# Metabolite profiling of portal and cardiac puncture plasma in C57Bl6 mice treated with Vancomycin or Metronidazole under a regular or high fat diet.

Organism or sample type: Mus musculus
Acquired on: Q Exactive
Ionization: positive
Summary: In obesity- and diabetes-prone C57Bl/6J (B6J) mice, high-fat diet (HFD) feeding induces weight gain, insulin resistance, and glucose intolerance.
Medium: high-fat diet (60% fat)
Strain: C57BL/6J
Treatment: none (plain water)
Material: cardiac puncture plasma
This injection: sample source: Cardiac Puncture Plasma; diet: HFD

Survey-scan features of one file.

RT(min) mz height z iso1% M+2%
6.93 146.164 3.2e5 - - -
6.93 204.044 2.7e5 - - -
6.94 72.080 6.8e5 - - -
6.94 158.153 4.9e5 1 10 -
6.94 368.276 3.3e5 1 20 -
6.94 145.169 2.2e5 - - -
6.94 206.091 2.1e5 - - -
6.95 155.010 4.6e5 - - -
6.95 347.296 3.8e5 1 21 -
6.96 276.124 2.2e5 - - -
6.96 362.017 1.9e5 - - -
6.96 261.129 2.0e5 - - -
6.97 195.137 4.5e5 - - -
6.97 128.070 1.8e5 - - -
6.97 294.030 1.7e5 - - -
6.97 165.054 2.1e6 1 10 -
6.97 136.075 1.3e6 1 10 -
6.97 274.095 3.7e5 - - -
6.97 276.094 1.8e5 - - -
6.97 396.184 1.8e5 - - -
6.97 160.132 1.7e5 - - -
6.98 194.127 5.5e5 - - -
6.98 209.104 3.2e5 - - -
6.98 221.091 3.0e5 - - -
6.98 123.043 2.8e5 - - -
6.98 74.060 2.2e5 - - -
6.98 150.127 1.6e6 - - -
6.98 226.043 1.0e6 - - -
6.98 187.021 2.2e5 - - -
6.99 613.334 2.4e5 - - -
6.99 346.704 2.1e5 - - -
6.99 154.122 4.4e5 - - -
6.99 234.156 1.4e6 - - -
6.99 608.381 4.8e5 1 37 -
6.99 151.130 2.2e5 - - -
7.00 692.400 9.7e5 1 34 -
7.00 697.355 4.9e5 1 41 -
7.00 355.217 4.6e5 - - -
7.00 158.963 2.3e5 - - -
7.01 391.281 2.3e5 - - -
7.01 229.201 2.1e5 - - -
7.01 103.130 2.1e5 - - -
7.02 130.108 2.5e5 - - -
7.02 185.164 7.8e5 - - -
7.03 344.277 3.9e5 1 23 -
7.03 75.099 8.0e5 - - -
7.03 90.976 5.6e5 - - -
7.03 116.081 5.0e5 - - -
7.03 171.184 3.8e5 1 13 -
7.03 173.200 2.5e5 1 17 -
7.03 100.075 2.1e5 - - -
7.03 126.054 1.7e5 - - -
7.03 109.075 1.7e5 - - -
7.04 173.077 4.4e5 - - -
7.04 217.103 3.4e5 1 8 -
7.04 130.085 3.2e5 - - -
7.04 143.153 3.2e5 - - -
7.04 87.055 2.0e5 - - -
7.04 139.122 2.1e5 - - -
7.05 86.096 1.4e6 - - -
7.06 214.140 2.6e5 1 11 -
7.06 116.081 9.3e5 1 5 -
7.06 160.107 7.8e5 1 7 -
7.06 90.091 3.7e5 - - -
7.07 192.158 2.0e6 1 9 -
7.07 130.086 6.9e5 1 9 -
7.07 342.261 2.2e5 - - -
7.08 780.544 2.3e5 1 50 -
7.09 182.984 4.8e5 - - -
7.09 237.085 3.3e5 1 12 -
7.10 312.038 3.1e5 - - -
7.10 244.051 1.9e5 - - -
7.10 75.099 6.9e5 - - -
7.10 329.140 3.6e5 1 12 -
7.10 118.097 2.3e5 - - -
7.11 442.349 1.7e5 1 30 -
7.12 134.107 2.4e5 - - -
7.13 797.645 2.8e5 1 43 -
7.14 133.105 1.0e6 - - -
7.16 783.630 1.1e6 1 49 -
7.16 189.086 3.2e5 1 10 -
7.16 87.292 1.9e5 - - -
7.16 652.406 3.6e5 - - -
7.17 130.085 1.2e6 1 7 -
7.17 736.426 6.7e5 1 39 11
7.17 133.031 2.1e6 1 6 5
7.17 799.661 1.4e6 - - -
7.17 148.042 1.4e6 1 5 8
7.17 377.230 1.0e6 2 38 -
7.18 104.052 6.2e5 1 5 5
7.18 194.021 6.2e5 - - -
7.18 771.630 4.7e5 1 51 -
7.18 166.052 5.1e5 1 6 -
7.18 368.717 2.9e5 2 44 -
7.19 344.226 2.4e5 1 19 -
7.19 757.614 1.7e6 1 47 -
7.19 316.246 4.0e5 1 26 -
7.19 302.194 3.0e5 1 20 -
7.20 158.099 4.1e5 1 12 -
7.20 779.596 2.5e5 1 45 -
7.21 273.088 2.8e5 - - -
7.22 192.158 5.6e5 1 9 -
7.22 759.630 2.6e6 1 46 13
7.22 773.645 9.3e5 1 48 -
7.22 781.612 3.3e5 1 56 -
7.22 312.038 2.7e5 1 6 -
7.22 728.571 2.3e5 - - -
7.23 133.104 2.8e6 1 3 -
7.23 102.127 2.5e6 - - -
7.23 176.065 2.5e6 1 6 -
7.23 745.615 4.7e5 1 42 10
7.23 114.091 4.3e5 - - -
7.23 751.565 3.8e5 1 42 -
7.23 329.140 2.5e5 - - -
7.23 244.051 1.7e5 - - -
7.24 729.584 2.1e6 1 43 -
7.24 754.584 2.3e5 - - -
7.24 314.230 2.2e5 1 29 -
7.24 123.091 4.4e5 - - -
7.25 753.580 5.0e5 - - -
7.25 364.103 1.7e5 - - -
7.26 133.104 1.6e6 - - -
7.27 90.976 4.9e5 - - -
7.27 78.171 3.1e5 - - -
7.28 123.091 9.8e5 1 9 -
7.28 78.172 7.5e5 - - -
7.28 114.091 5.8e5 - - -
7.28 158.963 1.9e5 - - -
7.29 717.584 5.4e5 1 48 12
7.29 165.113 1.8e5 - - -
7.30 116.106 1.3e6 - - -
7.30 78.284 5.4e5 - - -
7.30 78.283 3.7e5 - - -
7.30 236.163 2.5e5 1 17 -
7.31 78.173 1.3e6 - - -
7.31 114.091 5.9e5 1 8 -
7.31 443.295 2.3e5 1 27 -
7.31 77.949 1.8e5 - - -
7.31 78.172 1.1e6 - - -
7.31 184.072 9.1e5 1 7 -
7.31 78.284 5.7e5 - - -
7.32 726.052 3.2e5 - - -
7.32 741.523 2.6e5 - - -
7.32 357.233 2.5e5 2 31 -
7.32 74.097 2.0e5 - - -
7.33 77.949 2.2e5 - - -
7.33 390.730 1.8e5 2 47 -
7.33 116.106 2.6e6 1 6 -
7.33 399.243 1.3e6 2 38 -
7.33 719.564 3.2e5 1 54 -
7.33 343.283 2.1e5 2 50 -
7.33 696.432 1.8e5 1 38 -
7.34 104.106 4.1e5 - - -
7.34 780.451 3.1e5 1 37 14
7.35 676.540 3.8e5 1 24 -
7.35 401.721 3.2e5 2 33 -
7.36 675.537 7.8e5 - - -
7.36 791.521 2.8e5 1 57 -
7.37 711.534 2.4e6 1 41 9
7.37 723.535 1.6e6 1 50 -
7.37 793.537 9.8e5 1 38 -
7.37 779.521 5.2e5 1 32 -
7.37 785.406 2.2e5 1 44 -
7.37 718.542 2.1e5 2 99 -
7.37 310.199 1.8e5 - - -
7.38 697.519 1.4e6 1 53 8
7.38 765.506 3.8e5 1 39 -
7.38 185.164 1.7e5 - - -
7.38 743.560 1.7e5 1 47 -
7.39 226.961 1.3e6 - - -
7.39 90.973 7.4e5 - - -
7.39 90.972 3.5e5 - - -
7.39 90.971 2.4e5 - - -
7.39 635.373 2.5e5 - - -
7.39 669.866 2.1e5 - - -
7.40 432.915 1.1e6 - - -
7.40 703.358 4.7e5 - - -
7.40 85.648 2.3e5 - - -
7.40 78.092 1.8e5 - - -
7.40 737.352 5.4e5 - - -
7.41 568.889 5.8e5 - - -
7.41 296.941 4.0e5 - - -
7.42 236.070 1.5e6 1 12 -
7.42 105.042 6.2e5 - - -
7.42 185.114 3.9e5 - - -
7.42 736.851 2.2e6 - - -
7.42 135.002 1.1e6 - - -
7.42 160.967 7.3e5 - - -
7.42 772.848 3.6e5 - - -
7.42 304.057 2.3e5 - - -
7.42 70.539 2.1e5 - - -
7.42 277.096 1.9e5 - - -
7.43 202.179 6.5e5 1 9 -
7.43 600.878 4.4e5 - - -
7.43 70.540 4.1e5 - - -
7.43 668.864 1.3e6 - - -
7.43 669.366 3.7e5 - - -
7.44 132.002 1.5e6 - - -
7.44 771.847 1.0e6 - - -
7.44 270.976 3.7e5 - - -
